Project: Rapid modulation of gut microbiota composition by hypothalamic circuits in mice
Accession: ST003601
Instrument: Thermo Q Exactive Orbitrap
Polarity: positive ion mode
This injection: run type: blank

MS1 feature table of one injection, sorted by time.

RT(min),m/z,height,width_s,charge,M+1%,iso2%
29.55,339.8551,2.7e4,68,-,-,-
29.55,95.0355,2.4e4,110,-,-,-
29.55,380.8493,1.6e4,71,-,-,-
29.55,124.0392,1.3e4,116,-,-,-
29.60,211.9874,6.6e4,78,-,-,-
29.60,180.0217,6.2e4,190,-,-,-
29.60,84.0442,3.8e4,32,-,-,-
29.60,222.0162,2.2e4,206,-,-,-
29.60,97.9683,2.2e4,174,-,-,-
29.60,358.7843,2.2e4,36,-,-,-
29.60,234.9097,2.1e4,107,-,-,-
29.60,83.0460,1.9e4,71,-,-,-
29.60,132.0555,1.9e4,316,-,-,-
29.60,178.9906,1.8e4,20,-,-,-
29.60,150.1277,1.5e4,94,-,-,-
29.60,304.1753,1.5e4,61,-,-,-
29.60,158.1176,1.4e4,26,-,-,-
29.60,383.8062,1.4e4,42,-,-,-
29.60,298.8285,1.2e4,36,-,-,-
29.60,258.0167,1.0e4,20,-,-,-
29.66,81.0425,1.2e5,49,-,-,-
29.66,82.0526,7.6e4,49,-,-,-
29.66,183.9853,3.8e4,90,-,-,-
29.66,157.0058,3.6e4,145,-,-,-
29.66,176.9524,2.4e4,23,-,-,-
29.66,224.9956,1.9e4,116,-,-,-
29.66,343.8509,1.5e4,49,-,-,-
29.66,65.0262,1.5e4,45,-,-,-
29.71,83.0397,1.2e5,29,-,-,-
29.71,214.9864,4.2e4,126,-,-,-
29.71,110.5218,3.4e4,45,-,-,-
29.71,241.0267,2.3e4,116,-,-,-
29.71,109.5215,1.8e4,84,-,-,-
29.71,273.1668,1.7e4,42,-,-,-
29.71,105.0449,1.6e4,68,-,-,-
29.71,382.8471,1.4e4,84,-,-,-
29.71,139.0967,1.4e4,36,-,-,-
29.71,159.0996,1.2e4,29,-,-,-
29.77,96.0573,5.6e4,23,-,-,-
29.77,84.0442,3.3e4,26,-,-,-
